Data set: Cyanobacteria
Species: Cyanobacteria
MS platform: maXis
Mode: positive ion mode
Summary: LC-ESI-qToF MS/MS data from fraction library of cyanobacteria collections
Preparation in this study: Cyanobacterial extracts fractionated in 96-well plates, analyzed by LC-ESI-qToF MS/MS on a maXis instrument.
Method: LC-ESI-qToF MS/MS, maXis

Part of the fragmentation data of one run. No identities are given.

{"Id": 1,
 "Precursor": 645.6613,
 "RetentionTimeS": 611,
 "peakList": [[158.969, 76], [301.213, 86], [302.225, 93], [321.684, 91], [324.664, 97], [362.940, 78], [611.515, 97], [611.928, 88], [625.309, 83], [642.431, 100]]}

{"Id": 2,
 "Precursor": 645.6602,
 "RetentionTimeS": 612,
 "peakList": [[143.102, 90], [158.966, 100], [243.152, 98], [271.205, 90], [319.184, 90], [319.835, 92], [366.218, 98], [526.336, 94], [549.598, 100], [627.393, 94]]}

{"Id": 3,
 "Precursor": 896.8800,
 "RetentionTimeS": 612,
 "peakList": [[200.954, 20], [494.561, 34], [500.319, 100], [501.324, 24], [508.579, 24], [511.153, 22], [683.460, 26], [767.358, 22], [811.491, 21], [893.466, 33]]}

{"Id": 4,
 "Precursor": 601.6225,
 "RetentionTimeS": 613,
 "peakList": [[205.104, 74], [226.951, 100], [249.922, 67], [366.949, 83], [430.914, 68], [443.939, 74], [466.727, 72], [598.380, 88], [598.894, 71], [600.069, 72]]}

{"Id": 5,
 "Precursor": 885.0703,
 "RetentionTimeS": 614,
 "peakList": [[158.961, 20], [181.127, 9], [226.952, 8], [414.774, 8], [494.565, 100], [495.563, 30], [496.576, 6], [497.843, 6], [817.536, 7], [817.604, 7]]}

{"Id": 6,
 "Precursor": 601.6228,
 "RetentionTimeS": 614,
 "peakList": [[228.145, 51], [262.759, 51], [263.123, 100], [362.933, 52], [397.946, 45], [437.227, 48], [489.747, 45], [536.809, 48], [585.716, 53], [599.366, 68]]}

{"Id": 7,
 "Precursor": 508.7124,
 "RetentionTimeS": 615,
 "peakList": [[118.088, 59], [158.966, 100], [167.180, 71], [226.951, 74], [230.940, 68], [256.263, 93], [276.003, 59], [308.263, 62], [343.935, 60], [433.327, 80]]}

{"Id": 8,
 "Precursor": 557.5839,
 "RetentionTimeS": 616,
 "peakList": [[334.842, 58], [350.099, 55], [433.334, 65], [475.278, 52], [521.323, 52], [525.365, 52], [554.357, 61], [554.537, 100], [554.877, 52], [555.322, 94]]}

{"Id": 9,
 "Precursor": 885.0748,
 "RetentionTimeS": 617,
 "peakList": [[226.950, 18], [362.930, 9], [392.693, 7], [494.562, 100], [495.564, 39], [496.555, 10], [786.929, 7], [872.078, 8], [881.646, 20], [882.657, 12]]}

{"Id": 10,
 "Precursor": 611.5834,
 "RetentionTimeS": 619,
 "peakList": [[105.991, 61], [214.152, 59], [226.953, 49], [239.249, 47], [348.421, 54], [353.738, 50], [593.484, 47], [602.442, 46], [608.415, 46], [609.466, 100]]}

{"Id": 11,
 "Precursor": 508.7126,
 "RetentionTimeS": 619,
 "peakList": [[199.169, 86], [280.197, 77], [284.296, 68], [285.302, 75], [333.183, 71], [366.133, 67], [414.794, 67], [439.149, 100], [505.382, 70], [506.566, 86]]}

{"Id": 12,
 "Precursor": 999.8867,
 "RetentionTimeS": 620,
 "peakList": [[226.949, 25], [345.923, 10], [401.937, 11], [494.564, 100], [495.569, 21], [497.608, 12], [801.479, 11], [911.539, 11], [932.783, 13], [996.888, 10]]}

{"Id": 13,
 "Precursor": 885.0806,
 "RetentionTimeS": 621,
 "peakList": [[226.951, 24], [362.941, 11], [430.924, 10], [456.855, 10], [494.564, 100], [495.566, 38], [496.573, 22], [639.781, 13], [653.919, 12], [881.626, 15]]}

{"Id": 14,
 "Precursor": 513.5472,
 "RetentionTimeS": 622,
 "peakList": [[226.951, 100], [306.889, 67], [413.263, 47], [451.247, 40], [510.342, 53], [510.587, 76], [511.396, 47], [511.593, 50], [511.808, 40], [511.844, 43]]}

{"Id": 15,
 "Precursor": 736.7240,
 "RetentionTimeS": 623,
 "peakList": [[158.964, 49], [226.948, 90], [293.197, 40], [362.921, 47], [430.913, 58], [494.565, 100], [495.563, 42], [566.818, 39], [717.493, 40], [733.427, 43]]}

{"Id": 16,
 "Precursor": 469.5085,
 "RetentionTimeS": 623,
 "peakList": [[232.127, 30], [256.193, 25], [336.932, 27], [419.750, 25], [427.276, 42], [466.325, 33], [466.535, 83], [466.821, 28], [467.318, 26], [467.537, 100]]}

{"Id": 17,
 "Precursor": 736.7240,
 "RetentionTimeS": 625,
 "peakList": [[226.951, 97], [265.855, 32], [294.941, 55], [430.914, 51], [465.256, 39], [494.560, 100], [693.460, 32], [732.831, 45], [733.528, 69], [734.546, 64]]}

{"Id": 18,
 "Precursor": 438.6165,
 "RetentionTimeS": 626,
 "peakList": [[101.008, 69], [135.006, 76], [140.997, 74], [185.898, 91], [214.258, 85], [226.961, 98], [242.288, 76], [374.231, 72], [435.322, 100], [436.486, 83]]}

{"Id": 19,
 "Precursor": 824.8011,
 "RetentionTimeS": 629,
 "peakList": [[201.037, 74], [202.041, 62], [203.050, 100], [226.948, 66], [376.316, 74], [377.319, 63], [446.359, 90], [460.375, 57], [821.593, 58], [822.537, 85]]}

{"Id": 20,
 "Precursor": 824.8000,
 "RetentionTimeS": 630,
 "peakList": [[151.071, 76], [185.042, 72], [295.113, 61], [313.125, 79], [376.317, 62], [430.913, 62], [446.360, 100], [610.390, 73], [638.421, 64], [639.427, 73]]}

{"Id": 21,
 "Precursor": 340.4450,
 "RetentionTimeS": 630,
 "peakList": [[111.078, 34], [145.995, 34], [169.001, 44], [182.894, 29], [193.198, 43], [200.123, 33], [203.061, 38], [278.721, 43], [303.307, 40], [338.341, 100]]}

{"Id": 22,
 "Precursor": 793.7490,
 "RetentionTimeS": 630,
 "peakList": [[101.022, 39], [158.965, 63], [226.952, 40], [494.567, 79], [497.311, 100], [498.314, 56], [538.317, 49], [539.297, 40], [592.811, 66], [791.544, 40]]}

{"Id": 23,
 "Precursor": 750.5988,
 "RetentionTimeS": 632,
 "peakList": [[261.211, 8], [313.274, 14], [494.567, 12], [653.309, 10], [709.376, 100], [710.378, 47], [711.375, 30], [712.381, 20], [724.670, 9], [747.829, 11]]}

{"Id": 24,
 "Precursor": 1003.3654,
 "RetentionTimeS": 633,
 "peakList": [[226.952, 7], [362.917, 5], [430.906, 9], [494.566, 100], [495.567, 54], [496.567, 13], [702.863, 7], [838.823, 6], [920.354, 5], [1000.640, 6]]}

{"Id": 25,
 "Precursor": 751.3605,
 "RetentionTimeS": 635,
 "peakList": [[226.948, 15], [313.270, 9], [494.558, 12], [709.379, 100], [710.384, 45], [711.378, 36], [712.382, 14], [713.387, 14], [726.263, 8], [749.485, 12]]}

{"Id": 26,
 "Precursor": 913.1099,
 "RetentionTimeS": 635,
 "peakList": [[210.968, 9], [226.949, 11], [232.900, 10], [494.565, 100], [495.567, 72], [496.573, 12], [660.907, 10], [669.302, 10], [867.904, 10], [909.564, 11]]}

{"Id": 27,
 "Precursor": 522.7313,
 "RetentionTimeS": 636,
 "peakList": [[184.886, 41], [226.947, 33], [270.313, 100], [271.325, 24], [282.111, 28], [338.334, 25], [451.292, 23], [452.163, 24], [518.532, 40], [520.573, 30]]}

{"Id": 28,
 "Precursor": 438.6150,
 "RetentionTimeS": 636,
 "peakList": [[214.253, 100], [266.223, 70], [288.952, 59], [358.660, 65], [371.164, 84], [399.308, 66], [406.713, 58], [407.227, 62], [436.380, 57], [437.027, 72]]}

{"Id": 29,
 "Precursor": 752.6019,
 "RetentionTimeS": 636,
 "peakList": [[226.950, 12], [494.567, 17], [495.569, 15], [695.369, 11], [709.379, 87], [710.384, 71], [711.379, 100], [712.380, 28], [750.489, 11], [750.829, 17]]}

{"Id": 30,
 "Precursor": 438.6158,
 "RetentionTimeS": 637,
 "peakList": [[180.222, 57], [194.171, 66], [214.251, 100], [242.276, 98], [288.922, 62], [338.022, 57], [356.977, 64], [367.767, 57], [371.162, 78], [372.169, 80]]}

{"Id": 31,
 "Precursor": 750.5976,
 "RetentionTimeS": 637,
 "peakList": [[226.949, 11], [495.568, 8], [496.564, 7], [709.379, 100], [709.502, 7], [710.382, 71], [711.377, 52], [712.379, 31], [747.852, 7], [748.838, 7]]}

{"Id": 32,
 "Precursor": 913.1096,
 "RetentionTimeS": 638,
 "peakList": [[158.965, 15], [226.953, 13], [362.916, 10], [430.908, 11], [494.564, 100], [495.567, 60], [496.569, 12], [498.028, 10], [847.560, 11], [911.582, 25]]}

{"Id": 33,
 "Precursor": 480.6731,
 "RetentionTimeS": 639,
 "peakList": [[242.276, 46], [249.109, 36], [254.286, 36], [256.288, 39], [311.305, 56], [331.223, 43], [345.940, 37], [368.810, 40], [441.300, 100], [461.082, 40]]}

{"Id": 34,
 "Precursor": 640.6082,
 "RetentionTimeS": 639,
 "peakList": [[226.946, 73], [243.179, 73], [311.308, 93], [379.198, 75], [395.246, 87], [458.808, 87], [532.896, 75], [598.491, 75], [619.405, 75], [638.465, 100]]}

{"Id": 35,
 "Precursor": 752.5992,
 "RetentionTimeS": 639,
 "peakList": [[226.949, 7], [693.343, 8], [709.379, 100], [710.382, 67], [711.380, 56], [711.539, 5], [712.382, 31], [713.384, 6], [750.408, 5], [750.821, 8]]}

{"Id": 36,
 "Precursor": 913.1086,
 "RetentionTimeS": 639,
 "peakList": [[158.962, 9], [159.969, 7], [226.950, 10], [362.922, 9], [446.259, 7], [494.564, 100], [495.566, 26], [772.488, 7], [909.644, 8], [911.579, 17]]}

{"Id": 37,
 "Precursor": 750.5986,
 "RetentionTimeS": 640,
 "peakList": [[158.966, 6], [226.946, 5], [495.571, 5], [709.379, 100], [710.385, 41], [711.377, 57], [712.385, 21], [713.385, 6], [746.854, 6], [747.850, 5]]}

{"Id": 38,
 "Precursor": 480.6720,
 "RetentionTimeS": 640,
 "peakList": [[182.088, 34], [226.246, 38], [256.299, 84], [288.929, 37], [301.799, 33], [413.264, 44], [441.293, 100], [468.896, 36], [471.225, 40], [478.270, 34]]}

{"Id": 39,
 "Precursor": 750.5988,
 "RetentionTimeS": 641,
 "peakList": [[494.565, 7], [693.350, 9], [694.348, 6], [709.382, 100], [710.384, 44], [711.380, 58], [712.383, 18], [724.496, 3], [729.474, 4], [747.851, 5]]}

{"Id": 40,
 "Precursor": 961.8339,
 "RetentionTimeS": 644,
 "peakList": [[226.949, 65], [347.099, 42], [497.296, 39], [634.888, 46], [659.361, 100], [660.359, 99], [705.361, 62], [706.344, 51], [753.507, 34], [917.470, 36]]}

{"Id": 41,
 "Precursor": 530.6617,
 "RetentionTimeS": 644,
 "peakList": [[90.976, 36], [156.991, 39], [158.963, 33], [226.950, 100], [265.260, 36], [274.078, 34], [418.897, 33], [469.805, 33], [488.928, 39], [528.328, 44]]}

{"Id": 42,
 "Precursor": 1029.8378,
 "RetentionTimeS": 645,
 "peakList": [[209.817, 15], [226.952, 31], [327.033, 18], [430.921, 18], [522.598, 53], [523.604, 32], [639.238, 14], [961.589, 100], [962.587, 49], [963.596, 22]]}

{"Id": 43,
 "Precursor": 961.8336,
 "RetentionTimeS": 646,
 "peakList": [[216.921, 30], [226.951, 57], [295.205, 25], [313.268, 28], [494.564, 27], [659.359, 100], [660.366, 60], [705.344, 27], [706.343, 55], [799.536, 31]]}

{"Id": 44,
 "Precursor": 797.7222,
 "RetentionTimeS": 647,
 "peakList": [[127.040, 10], [187.136, 11], [226.954, 22], [320.861, 12], [335.253, 35], [430.910, 11], [519.293, 100], [520.300, 45], [794.548, 14], [795.470, 11]]}

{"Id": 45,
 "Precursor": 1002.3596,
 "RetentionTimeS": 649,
 "peakList": [[175.136, 8], [226.951, 24], [388.844, 11], [430.912, 19], [494.566, 100], [495.567, 65], [495.653, 9], [496.577, 14], [702.871, 8], [783.808, 9]]}

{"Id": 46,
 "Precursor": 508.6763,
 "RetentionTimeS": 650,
 "peakList": [[226.949, 67], [256.264, 72], [270.315, 63], [284.291, 82], [306.890, 100], [366.907, 53], [396.423, 60], [505.428, 53], [506.561, 62], [506.898, 55]]}

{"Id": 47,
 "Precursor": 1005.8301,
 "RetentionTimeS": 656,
 "peakList": [[106.954, 6], [226.948, 9], [494.562, 47], [495.569, 17], [659.367, 7], [937.584, 100], [938.590, 87], [939.595, 38], [940.605, 10], [959.555, 9]]}

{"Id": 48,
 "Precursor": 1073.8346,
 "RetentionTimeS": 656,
 "peakList": [[158.968, 12], [226.953, 24], [362.926, 16], [498.902, 9], [639.232, 9], [770.866, 14], [868.351, 9], [937.583, 100], [938.590, 76], [939.577, 23]]}

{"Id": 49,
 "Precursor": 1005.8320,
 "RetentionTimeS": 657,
 "peakList": [[226.951, 11], [430.919, 7], [494.565, 33], [495.567, 21], [681.352, 8], [937.586, 100], [938.587, 68], [939.596, 29], [940.595, 7], [941.585, 7]]}

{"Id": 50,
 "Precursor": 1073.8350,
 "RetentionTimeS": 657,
 "peakList": [[226.951, 18], [362.924, 18], [392.920, 12], [498.889, 11], [681.356, 13], [755.796, 10], [937.585, 100], [938.584, 67], [939.593, 22], [1070.663, 14]]}

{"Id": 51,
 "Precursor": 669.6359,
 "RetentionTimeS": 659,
 "peakList": [[158.962, 46], [226.953, 100], [362.929, 81], [430.909, 49], [639.394, 25], [643.111, 26], [649.170, 30], [656.654, 33], [665.838, 26], [667.402, 51]]}

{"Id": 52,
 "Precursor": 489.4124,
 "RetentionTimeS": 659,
 "peakList": [[158.957, 59], [218.917, 100], [226.943, 53], [362.760, 50], [422.881, 62], [453.317, 62], [456.314, 62], [482.294, 58], [487.265, 59], [487.362, 51]]}

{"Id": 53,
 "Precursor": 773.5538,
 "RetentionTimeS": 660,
 "peakList": [[226.952, 100], [294.939, 22], [362.923, 38], [430.915, 22], [473.075, 19], [494.569, 19], [498.907, 32], [566.894, 23], [770.505, 26], [771.530, 32]]}

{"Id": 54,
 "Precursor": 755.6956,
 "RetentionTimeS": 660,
 "peakList": [[495.576, 3], [709.373, 3], [710.383, 24], [711.383, 100], [712.383, 80], [713.387, 19], [714.394, 2], [751.407, 3], [752.406, 7], [753.408, 6]]}

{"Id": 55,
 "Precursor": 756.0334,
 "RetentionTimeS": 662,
 "peakList": [[226.949, 4], [620.398, 3], [695.349, 2], [710.378, 3], [711.380, 100], [712.381, 83], [713.382, 19], [736.491, 2], [752.402, 5], [753.405, 3]]}

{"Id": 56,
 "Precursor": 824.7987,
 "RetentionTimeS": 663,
 "peakList": [[226.950, 33], [457.964, 11], [515.585, 11], [534.307, 12], [680.438, 100], [681.439, 31], [682.443, 11], [683.437, 12], [755.844, 11], [778.349, 11]]}

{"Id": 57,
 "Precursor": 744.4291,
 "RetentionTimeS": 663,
 "peakList": [[158.965, 7], [226.953, 11], [404.920, 8], [430.912, 7], [570.739, 7], [608.883, 9], [647.669, 10], [708.077, 8], [709.384, 100], [741.613, 9]]}

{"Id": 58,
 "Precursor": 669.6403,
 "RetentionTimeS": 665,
 "peakList": [[158.967, 40], [226.951, 100], [267.837, 42], [362.925, 88], [446.273, 53], [498.908, 45], [537.447, 43], [554.362, 43], [667.437, 54], [667.597, 48]]}

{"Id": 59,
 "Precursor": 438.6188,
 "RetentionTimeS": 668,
 "peakList": [[184.971, 42], [213.247, 41], [214.253, 40], [219.104, 50], [268.978, 42], [270.324, 43], [272.326, 46], [311.928, 44], [321.874, 50], [371.160, 100]]}

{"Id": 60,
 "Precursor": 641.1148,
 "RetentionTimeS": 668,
 "peakList": [[110.073, 42], [226.967, 75], [336.927, 40], [371.166, 44], [430.918, 52], [611.421, 44], [638.766, 48], [639.076, 45], [639.118, 48], [639.406, 100]]}

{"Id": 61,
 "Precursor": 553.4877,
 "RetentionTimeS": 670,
 "peakList": [[441.213, 10], [497.278, 100], [498.283, 47], [499.287, 10], [508.544, 5], [515.291, 4], [518.324, 4], [550.481, 4], [550.628, 11], [551.634, 8]]}

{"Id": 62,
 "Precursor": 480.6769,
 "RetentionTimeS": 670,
 "peakList": [[166.940, 65], [226.948, 62], [231.842, 56], [242.291, 56], [243.935, 70], [313.173, 58], [413.256, 62], [422.796, 65], [441.290, 100], [466.654, 77]]}

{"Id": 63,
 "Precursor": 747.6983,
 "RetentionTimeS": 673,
 "peakList": [[226.952, 2], [494.568, 3], [653.316, 4], [693.356, 4], [695.345, 4], [709.378, 100], [710.383, 34], [711.378, 34], [712.376, 5], [745.837, 3]]}

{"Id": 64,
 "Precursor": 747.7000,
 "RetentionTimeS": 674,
 "peakList": [[494.563, 5], [497.306, 4], [693.345, 10], [694.356, 4], [709.380, 100], [710.382, 43], [711.378, 38], [712.376, 6], [744.828, 3], [745.833, 6]]}

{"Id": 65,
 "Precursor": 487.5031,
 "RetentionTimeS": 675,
 "peakList": [[217.118, 38], [226.953, 100], [242.275, 40], [399.814, 41], [421.230, 34], [455.346, 65], [456.343, 69], [458.362, 40], [485.349, 74], [487.499, 71]]}

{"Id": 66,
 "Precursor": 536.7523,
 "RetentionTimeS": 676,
 "peakList": [[142.941, 87], [226.952, 83], [241.230, 75], [254.282, 71], [336.925, 100], [427.234, 71], [494.526, 68], [533.834, 68], [534.424, 73], [535.230, 89]]}

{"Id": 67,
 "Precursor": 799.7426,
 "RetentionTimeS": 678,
 "peakList": [[226.952, 87], [362.931, 59], [430.915, 52], [498.905, 91], [519.288, 60], [521.308, 100], [524.822, 57], [566.887, 54], [707.465, 58], [798.155, 46]]}

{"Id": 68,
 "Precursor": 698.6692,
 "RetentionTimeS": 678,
 "peakList": [[226.951, 100], [264.264, 21], [362.925, 16], [430.918, 35], [566.890, 31], [685.715, 13], [696.463, 19], [696.707, 15], [696.960, 21], [697.149, 14]]}

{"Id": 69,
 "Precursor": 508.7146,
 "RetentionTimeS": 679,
 "peakList": [[205.087, 47], [226.951, 49], [256.296, 45], [284.296, 48], [302.198, 46], [371.169, 57], [372.166, 71], [373.130, 46], [439.150, 71], [506.561, 100]]}

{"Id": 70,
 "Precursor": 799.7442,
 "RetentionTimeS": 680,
 "peakList": [[199.133, 16], [226.952, 100], [320.864, 24], [362.927, 35], [430.909, 30], [498.911, 19], [519.295, 23], [521.310, 28], [621.455, 17], [721.489, 16]]}

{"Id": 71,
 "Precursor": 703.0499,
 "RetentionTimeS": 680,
 "peakList": [[158.964, 42], [226.951, 100], [227.956, 15], [357.163, 13], [362.924, 46], [430.914, 100], [634.409, 29], [698.991, 26], [699.487, 30], [699.978, 14]]}

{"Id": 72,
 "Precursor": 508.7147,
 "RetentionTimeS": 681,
 "peakList": [[256.259, 85], [256.302, 66], [268.307, 61], [286.013, 60], [320.858, 55], [380.900, 60], [469.317, 91], [469.356, 56], [506.297, 57], [506.560, 100]]}

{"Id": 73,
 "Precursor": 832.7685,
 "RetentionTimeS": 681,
 "peakList": [[222.139, 12], [226.954, 24], [523.493, 12], [584.490, 12], [709.444, 12], [755.673, 13], [764.564, 100], [765.572, 42], [766.570, 31], [787.549, 13]]}

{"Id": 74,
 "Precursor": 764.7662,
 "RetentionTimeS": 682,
 "peakList": [[226.952, 100], [227.957, 58], [362.922, 66], [430.914, 74], [492.284, 50], [602.522, 49], [717.456, 64], [740.821, 55], [760.746, 50], [762.529, 63]]}

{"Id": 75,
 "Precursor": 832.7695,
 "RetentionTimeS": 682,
 "peakList": [[226.951, 23], [324.374, 9], [346.228, 9], [362.928, 13], [384.251, 9], [494.427, 11], [764.569, 100], [765.567, 28], [766.570, 12], [775.863, 9]]}

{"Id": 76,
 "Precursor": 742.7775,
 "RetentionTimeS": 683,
 "peakList": [[164.918, 14], [226.952, 27], [232.915, 16], [262.251, 100], [263.262, 15], [281.267, 14], [562.518, 31], [677.530, 16], [724.568, 36], [725.577, 19]]}

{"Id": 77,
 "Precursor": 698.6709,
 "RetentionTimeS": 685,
 "peakList": [[158.964, 28], [226.950, 100], [362.925, 20], [430.912, 62], [498.889, 27], [566.887, 19], [695.264, 17], [695.460, 35], [696.710, 63], [696.961, 63]]}

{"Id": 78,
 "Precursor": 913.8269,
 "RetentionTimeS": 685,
 "peakList": [[164.923, 67], [226.950, 100], [362.925, 70], [430.914, 77], [525.811, 57], [657.352, 84], [659.363, 58], [887.251, 57], [900.621, 64], [911.665, 57]]}

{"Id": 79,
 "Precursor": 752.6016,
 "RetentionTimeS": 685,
 "peakList": [[158.964, 12], [226.953, 17], [447.900, 10], [520.332, 10], [613.346, 13], [709.378, 90], [710.383, 95], [711.377, 100], [712.380, 45], [749.507, 20]]}

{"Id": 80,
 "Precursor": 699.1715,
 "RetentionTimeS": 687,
 "peakList": [[226.950, 100], [362.925, 22], [430.913, 45], [498.901, 22], [566.885, 47], [634.888, 15], [673.137, 16], [696.966, 31], [697.404, 21], [697.477, 26]]}

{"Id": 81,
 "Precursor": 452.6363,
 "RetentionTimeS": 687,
 "peakList": [[153.125, 35], [223.118, 38], [242.283, 41], [261.020, 33], [267.921, 38], [320.867, 35], [329.871, 41], [400.872, 42], [413.264, 100], [450.358, 36]]}

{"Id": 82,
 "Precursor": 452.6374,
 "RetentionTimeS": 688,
 "peakList": [[200.193, 66], [226.950, 67], [240.269, 84], [256.963, 64], [312.838, 60], [370.839, 72], [371.158, 100], [387.180, 69], [416.262, 85], [450.364, 60]]}

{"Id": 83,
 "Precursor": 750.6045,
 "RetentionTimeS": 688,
 "peakList": [[226.950, 14], [494.558, 17], [613.898, 11], [709.380, 100], [710.381, 54], [710.441, 14], [711.377, 71], [712.375, 36], [746.846, 15], [747.846, 28]]}

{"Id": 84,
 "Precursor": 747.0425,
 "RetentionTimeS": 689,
 "peakList": [[251.140, 10], [307.195, 11], [320.878, 10], [494.568, 11], [540.880, 12], [693.356, 12], [709.379, 100], [710.384, 35], [711.384, 20], [744.827, 19]]}

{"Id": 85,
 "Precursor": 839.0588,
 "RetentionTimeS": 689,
 "peakList": [[158.962, 17], [226.950, 100], [294.941, 12], [363.929, 11], [430.915, 18], [566.890, 25], [634.871, 23], [635.879, 15], [702.861, 28], [770.844, 12]]}

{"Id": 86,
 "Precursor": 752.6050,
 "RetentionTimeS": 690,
 "peakList": [[226.947, 29], [441.001, 11], [495.568, 11], [522.600, 11], [709.383, 100], [710.377, 29], [711.380, 72], [712.376, 21], [749.494, 24], [750.492, 20]]}

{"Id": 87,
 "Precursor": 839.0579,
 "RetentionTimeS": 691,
 "peakList": [[158.964, 19], [226.951, 100], [227.958, 11], [362.926, 20], [430.913, 20], [566.889, 23], [567.886, 12], [600.760, 12], [702.865, 24], [837.536, 16]]}

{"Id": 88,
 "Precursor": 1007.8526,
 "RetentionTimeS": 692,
 "peakList": [[226.948, 11], [362.924, 17], [430.908, 6], [634.873, 5], [659.351, 7], [683.364, 7], [939.598, 100], [940.605, 62], [941.609, 23], [942.612, 7]]}

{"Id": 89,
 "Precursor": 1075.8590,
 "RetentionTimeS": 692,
 "peakList": [[226.950, 8], [268.992, 7], [305.198, 7], [659.366, 7], [683.361, 7], [939.602, 100], [940.609, 38], [941.615, 14], [942.592, 7], [1071.834, 7]]}

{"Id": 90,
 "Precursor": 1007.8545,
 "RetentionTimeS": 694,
 "peakList": [[226.952, 11], [683.362, 4], [702.850, 4], [702.893, 5], [939.600, 100], [940.605, 67], [941.608, 28], [942.610, 5], [961.582, 8], [962.590, 6]]}

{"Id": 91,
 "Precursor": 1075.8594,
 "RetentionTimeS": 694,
 "peakList": [[226.951, 26], [430.916, 12], [660.363, 8], [906.816, 9], [920.133, 9], [939.597, 100], [940.606, 69], [941.603, 19], [942.610, 13], [1071.796, 13]]}

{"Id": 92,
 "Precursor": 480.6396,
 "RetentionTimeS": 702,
 "peakList": [[129.112, 23], [240.270, 24], [242.295, 19], [256.263, 100], [257.266, 20], [292.918, 21], [335.272, 21], [353.066, 23], [477.506, 24], [478.528, 35]]}

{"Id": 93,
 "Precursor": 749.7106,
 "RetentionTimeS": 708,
 "peakList": [[226.949, 37], [493.279, 21], [709.378, 100], [711.379, 27], [712.382, 34], [726.160, 19], [726.484, 21], [746.845, 47], [747.739, 67], [747.984, 47]]}

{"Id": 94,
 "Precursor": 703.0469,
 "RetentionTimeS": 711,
 "peakList": [[158.967, 33], [226.952, 79], [307.207, 11], [362.928, 39], [430.914, 100], [431.911, 13], [498.895, 41], [566.887, 23], [669.975, 16], [699.487, 12]]}

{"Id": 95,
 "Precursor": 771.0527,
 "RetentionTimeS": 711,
 "peakList": [[158.965, 29], [226.951, 100], [362.931, 25], [430.914, 66], [498.902, 47], [499.911, 19], [566.893, 32], [634.878, 18], [702.862, 12], [769.012, 13]]}

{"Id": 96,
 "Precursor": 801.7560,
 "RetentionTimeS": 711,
 "peakList": [[226.953, 100], [294.935, 36], [430.904, 57], [498.901, 42], [521.314, 68], [566.886, 46], [634.879, 35], [700.215, 32], [773.018, 35], [799.689, 38]]}

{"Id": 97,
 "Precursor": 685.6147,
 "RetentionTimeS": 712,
 "peakList": [[226.953, 60], [241.861, 38], [278.176, 40], [489.987, 40], [522.279, 38], [649.190, 41], [683.431, 82], [683.479, 99], [683.956, 49], [685.623, 100]]}

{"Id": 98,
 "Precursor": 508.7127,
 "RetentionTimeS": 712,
 "peakList": [[65.018, 70], [113.134, 66], [226.953, 100], [243.942, 65], [256.266, 66], [268.307, 58], [270.338, 66], [284.304, 67], [288.319, 67], [371.161, 79]]}

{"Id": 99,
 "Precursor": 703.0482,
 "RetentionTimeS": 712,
 "peakList": [[158.964, 37], [226.952, 93], [362.929, 41], [430.915, 100], [431.913, 17], [498.903, 25], [566.887, 22], [700.210, 21], [700.474, 21], [701.411, 20]]}

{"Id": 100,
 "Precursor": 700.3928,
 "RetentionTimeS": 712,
 "peakList": [[158.963, 33], [226.951, 100], [362.924, 29], [430.914, 58], [498.903, 32], [566.886, 59], [567.885, 16], [623.631, 11], [682.802, 10], [698.488, 36]]}

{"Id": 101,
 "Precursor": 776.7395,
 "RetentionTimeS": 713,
 "peakList": [[118.120, 75], [226.950, 79], [362.923, 43], [497.304, 100], [498.309, 41], [519.288, 85], [520.291, 77], [521.295, 35], [773.897, 36], [774.879, 94]]}

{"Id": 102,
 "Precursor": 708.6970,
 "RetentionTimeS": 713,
 "peakList": [[439.201, 37], [440.205, 12], [495.266, 100], [496.269, 43], [551.329, 55], [552.332, 25], [607.391, 19], [663.452, 55], [664.456, 38], [665.455, 12]]}

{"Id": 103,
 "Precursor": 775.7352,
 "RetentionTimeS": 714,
 "peakList": [[118.122, 21], [226.953, 18], [230.155, 19], [475.324, 16], [497.308, 100], [499.315, 16], [519.291, 91], [520.296, 36], [637.393, 14], [773.236, 24]]}

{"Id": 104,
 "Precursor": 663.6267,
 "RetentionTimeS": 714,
 "peakList": [[226.950, 47], [362.923, 48], [383.144, 61], [439.201, 91], [440.205, 45], [495.266, 88], [496.267, 100], [551.329, 74], [607.391, 80], [608.399, 56]]}

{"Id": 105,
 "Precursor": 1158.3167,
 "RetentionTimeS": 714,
 "peakList": [[226.950, 34], [430.908, 8], [461.405, 6], [494.564, 100], [495.570, 53], [496.574, 19], [498.894, 9], [685.428, 9], [686.426, 10], [776.552, 8]]}

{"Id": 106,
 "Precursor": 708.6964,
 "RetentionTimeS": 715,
 "peakList": [[383.138, 6], [439.203, 18], [495.266, 100], [496.269, 26], [551.328, 31], [552.327, 22], [607.391, 24], [608.392, 10], [663.452, 73], [664.455, 33]]}

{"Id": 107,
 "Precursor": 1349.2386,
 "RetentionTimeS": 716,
 "peakList": [[226.948, 13], [227.952, 4], [242.927, 4], [430.909, 4], [498.916, 7], [685.436, 100], [686.439, 85], [686.513, 7], [687.440, 15], [775.536, 6]]}

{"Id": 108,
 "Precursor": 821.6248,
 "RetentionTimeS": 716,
 "peakList": [[161.107, 26], [226.953, 28], [227.951, 12], [430.912, 15], [488.336, 19], [531.669, 13], [536.322, 12], [685.430, 84], [686.438, 100], [687.457, 36]]}

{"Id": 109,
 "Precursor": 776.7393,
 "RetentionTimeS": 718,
 "peakList": [[158.961, 48], [313.288, 42], [430.917, 45], [497.318, 63], [519.286, 39], [765.709, 42], [773.199, 40], [773.483, 57], [773.619, 54], [774.865, 100]]}

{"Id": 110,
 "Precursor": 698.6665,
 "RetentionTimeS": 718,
 "peakList": [[158.963, 21], [226.951, 100], [311.300, 23], [362.921, 31], [430.915, 63], [498.899, 33], [561.389, 24], [566.891, 43], [663.703, 24], [669.467, 20]]}

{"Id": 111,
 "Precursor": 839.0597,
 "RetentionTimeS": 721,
 "peakList": [[158.963, 13], [173.080, 12], [226.950, 100], [362.920, 20], [430.911, 27], [566.888, 34], [634.871, 23], [702.861, 40], [837.478, 19], [837.551, 13]]}

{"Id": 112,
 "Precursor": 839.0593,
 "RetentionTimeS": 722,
 "peakList": [[226.952, 100], [362.929, 16], [430.914, 29], [564.390, 10], [566.885, 41], [615.498, 16], [634.877, 34], [702.867, 14], [770.853, 12], [812.881, 10]]}

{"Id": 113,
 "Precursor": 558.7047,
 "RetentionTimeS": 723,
 "peakList": [[119.998, 75], [142.941, 97], [216.922, 80], [281.301, 78], [283.940, 84], [329.186, 78], [352.895, 84], [378.012, 88], [516.505, 100], [556.312, 77]]}

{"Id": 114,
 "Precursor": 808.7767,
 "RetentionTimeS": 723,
 "peakList": [[146.117, 100], [147.120, 9], [149.109, 9], [226.949, 32], [335.260, 8], [362.932, 10], [430.915, 16], [453.316, 8], [545.088, 8], [583.244, 9]]}

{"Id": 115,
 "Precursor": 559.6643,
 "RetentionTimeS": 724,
 "peakList": [[142.939, 100], [226.949, 63], [284.947, 39], [307.322, 40], [352.902, 52], [412.312, 39], [423.276, 46], [488.948, 40], [516.515, 55], [534.007, 35]]}

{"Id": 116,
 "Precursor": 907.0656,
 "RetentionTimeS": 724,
 "peakList": [[158.962, 26], [226.952, 100], [362.926, 28], [430.917, 33], [548.276, 20], [566.888, 44], [606.279, 18], [634.870, 28], [702.862, 23], [770.848, 20]]}

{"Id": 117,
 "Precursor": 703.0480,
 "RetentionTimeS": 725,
 "peakList": [[158.964, 41], [226.951, 100], [362.929, 50], [430.914, 98], [498.899, 42], [551.329, 18], [566.894, 15], [688.016, 14], [699.583, 15], [700.746, 16]]}

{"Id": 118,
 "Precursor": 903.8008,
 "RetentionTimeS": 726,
 "peakList": [[158.965, 20], [226.952, 100], [294.938, 23], [362.928, 26], [430.917, 35], [521.255, 18], [561.383, 19], [606.276, 20], [634.874, 41], [702.861, 23]]}
